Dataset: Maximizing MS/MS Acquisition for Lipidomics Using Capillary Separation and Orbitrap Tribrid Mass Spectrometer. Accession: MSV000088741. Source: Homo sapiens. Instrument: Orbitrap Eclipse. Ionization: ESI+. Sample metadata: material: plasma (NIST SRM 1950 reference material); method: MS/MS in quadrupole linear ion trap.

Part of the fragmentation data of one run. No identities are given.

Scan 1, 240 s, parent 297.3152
(54.9851,12.3);
(56.9470,14.6);
(68.9810,7.3);
(71.0120,9.3);
(73.0040,19.4);
(75.0130,6.1);
(81.1150,11.5);
(83.0700,8.2);
(85.1210,7.8);
(91.1141,23.2);
(93.0230,11.1);
(97.1180,6.7);
(99.1140,4.2);
(225.0121,35.0);
(226.0870,17.5);
(227.0260,100.0);
(227.8750,4.3);
(228.9670,15.2);
(281.0110,5.0);
(283.0370,13.7)

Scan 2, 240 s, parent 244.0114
(54.9430,12.3);
(57.0421,7.7);
(69.0171,51.6);
(73.0001,7.7);
(81.0661,6.4);
(83.0200,17.9);
(83.9050,9.4);
(88.1060,5.1);
(97.0120,9.7);
(98.8671,8.0);
(101.0970,7.4);
(107.0960,4.7);
(108.9930,7.6);
(111.0501,19.3);
(113.9441,5.2);
(115.0291,100.0);
(122.9630,6.7);
(124.0561,4.3);
(129.0710,7.6);
(131.8260,4.6);
(133.9020,4.8);
(141.0171,7.6);
(146.9200,9.6);
(159.9321,13.5);
(160.9591,8.1);
(161.9440,30.4);
(169.0460,7.7);
(176.2080,7.6);
(183.1431,7.5);
(185.9070,4.3);
(186.7760,4.2);
(188.0291,5.9);
(190.1891,6.4);
(217.9680,25.6);
(228.0190,4.6);
(229.2830,8.8)

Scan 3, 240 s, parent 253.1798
(56.9450,35.2);
(57.9240,16.6);
(58.9390,22.7);
(68.9670,17.7);
(71.0880,37.3);
(81.0220,46.8);
(83.0000,16.8);
(85.1030,46.3);
(87.0470,18.8);
(89.0901,21.1);
(95.0741,100.0);
(98.9970,29.6);
(105.1251,39.0);
(107.0761,20.7);
(120.0410,23.0);
(121.0941,28.0);
(123.0861,35.3);
(133.9571,22.9);
(135.1790,37.2);
(136.9560,26.2);
(141.0870,17.7);
(144.8810,22.9);
(147.9380,14.3);
(160.0471,25.4);
(172.1860,35.5);
(176.1920,14.0);
(194.2100,27.9);
(195.1341,48.4);
(197.9571,53.1);
(209.0521,22.8);
(212.0430,35.2);
(219.1530,22.2);
(226.1200,30.2);
(231.0221,27.6);
(235.9530,68.5);
(237.2281,14.4)

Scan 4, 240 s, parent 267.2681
(57.0500,65.8);
(69.0220,23.3);
(70.9510,17.1);
(72.9700,9.1);
(83.0981,42.0);
(84.9290,100.0);
(93.0451,11.7);
(95.0360,45.8);
(97.0161,18.7);
(99.0731,28.0);
(104.9690,11.4);
(111.0981,24.5);
(121.0891,20.2);
(124.9530,12.4);
(133.0350,23.2);
(134.9810,19.7);
(137.0080,24.7);
(147.0581,16.2);
(151.1360,11.6);
(159.0331,11.0);
(161.0610,19.2);
(163.1941,12.5);
(170.9290,9.5);
(181.9870,10.9);
(191.0760,21.0);
(197.0511,12.3);
(207.1420,19.9);
(211.1511,10.9);
(212.8141,12.2);
(220.9210,14.6);
(225.9590,41.9);
(231.0721,16.0);
(239.0100,11.7);
(243.9540,76.5);
(248.8220,21.1);
(249.1830,22.7)

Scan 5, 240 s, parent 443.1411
(56.9590,6.0);
(71.0581,10.3);
(121.1270,5.0);
(139.0660,12.5);
(185.0580,24.1);
(203.1400,100.0);
(239.0160,4.1);
(240.0130,4.2)

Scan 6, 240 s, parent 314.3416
(54.9501,89.6);
(78.9810,5.1);
(81.0471,49.4);
(91.1031,37.0);
(92.0570,18.4);
(99.0390,13.9);
(149.0190,17.7);
(149.9820,10.4);
(225.0930,100.0)

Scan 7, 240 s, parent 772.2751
(90.9390,18.7);
(95.0921,10.9);
(133.9150,14.3);
(149.1881,27.7);
(165.1851,14.1);
(221.1550,29.7);
(221.9710,22.4);
(224.9860,86.0);
(226.1400,20.8);
(226.9201,23.3);
(238.1890,15.8);
(238.9241,100.0);
(240.1730,19.6);
(241.0080,58.9);
(294.8980,19.0);
(296.0040,11.2);
(296.9400,12.1);
(298.7340,11.1);
(300.9641,32.4);
(329.1110,19.3);
(355.9010,20.1);
(358.3710,15.0);
(371.2750,15.6);
(389.8070,12.2);
(415.8290,12.4);
(417.0850,11.4);
(418.9020,14.0);
(512.0730,16.4);
(531.2540,29.5);
(536.5571,12.0);
(579.1570,14.9);
(580.8981,35.5);
(605.3080,24.4);
(606.3280,15.6);
(610.1420,18.3);
(666.9451,20.6)

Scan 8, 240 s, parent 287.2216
(54.9460,12.8);
(57.0240,10.1);
(64.9200,5.2);
(80.9481,4.5);
(82.9410,9.3);
(88.9100,4.7);
(90.8821,11.0);
(94.9650,7.1);
(97.1080,6.9);
(99.0640,100.0);
(107.0250,6.4);
(111.1251,6.8);
(119.0061,8.8);
(121.1191,10.7);
(137.0301,6.2);
(144.9821,8.3);
(149.0341,9.6);
(154.9351,4.6);
(162.8891,4.2);
(201.0910,5.8);
(205.0491,10.1);
(214.9711,13.8);
(220.1090,4.2);
(220.7620,6.7);
(227.2550,9.1);
(228.9410,20.5);
(230.8710,4.0);
(243.2060,6.5);
(247.2530,6.9);
(261.1990,4.9);
(271.1520,40.0)

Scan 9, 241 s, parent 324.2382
(56.8950,49.8);
(58.9800,100.0);
(68.9200,15.1);
(81.0380,38.1);
(84.0271,18.2);
(86.0080,10.4);
(87.0631,28.4);
(88.0290,15.9);
(99.1040,15.1);
(101.0160,83.9);
(109.1151,19.6);
(110.1280,15.6);
(112.9870,16.5);
(114.9921,37.1);
(119.1110,14.0);
(123.1240,13.8);
(123.8600,10.1);
(129.0341,9.7);
(134.1120,15.2);
(137.0400,14.2);
(140.8570,12.9);
(145.1120,10.9);
(182.8451,32.2);
(187.1960,17.4);
(192.1130,14.1);
(201.8570,15.0);
(215.1801,13.3);
(228.1601,11.4);
(232.2331,16.1);
(238.9450,12.9);
(242.0921,9.9);
(244.7890,11.8);
(251.0460,10.1);
(295.9040,11.7);
(306.0330,15.3);
(307.0391,31.5)

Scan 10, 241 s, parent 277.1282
(56.9450,50.0);
(69.0470,6.9);
(81.0851,14.5);
(84.9171,7.9);
(92.9281,6.9);
(95.1311,10.8);
(99.0500,9.4);
(119.0611,7.0);
(121.0270,9.9);
(123.0280,13.6);
(131.0131,7.1);
(133.1400,11.6);
(137.0920,8.4);
(139.0091,12.2);
(147.1570,10.0);
(148.8830,12.3);
(156.9720,52.9);
(159.0400,29.6);
(161.0910,22.0);
(163.0150,10.0);
(171.0531,23.0);
(172.9860,11.4);
(175.2130,19.1);
(177.0190,18.2);
(179.1280,7.9);
(183.0131,24.4);
(189.0191,7.1);
(201.1080,13.5);
(203.1230,8.3);
(205.0290,6.3);
(217.0810,12.3);
(221.0990,35.4);
(231.2201,6.8);
(235.0740,100.0);
(249.0091,7.3);
(259.1860,9.8)

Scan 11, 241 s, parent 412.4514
(56.9890,76.6);
(58.9621,47.4);
(68.9830,23.4);
(81.0930,15.0);
(85.0331,52.4);
(86.9840,100.0);
(100.1090,52.1);
(103.1190,12.0);
(128.8350,17.8);
(139.1611,26.9);
(140.1840,33.1);
(141.8750,14.9);
(180.9180,11.7);
(189.1741,20.8);
(202.1260,22.3);
(209.9621,28.3);
(224.2640,20.0);
(225.2860,14.7);
(228.1950,26.0);
(278.1970,15.5);
(299.8831,13.1);
(314.3780,14.7);
(317.6710,15.7);
(324.1390,16.5);
(328.3151,43.5);
(337.1640,27.7);
(337.8140,14.1);
(338.3370,15.1);
(342.9900,15.4);
(354.3340,12.0);
(370.2261,12.6);
(376.2170,14.9);
(380.3620,12.3);
(392.2120,12.4);
(392.7390,13.1);
(395.2201,30.3)

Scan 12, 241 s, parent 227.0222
(54.9551,11.1);
(69.0400,19.3);
(72.9550,4.0);
(83.0771,5.3);
(88.0860,7.4);
(95.0211,4.4);
(97.0111,4.2);
(100.0581,100.0);
(105.0380,4.7);
(107.9680,31.0);
(115.0400,12.0);
(150.9910,5.5)
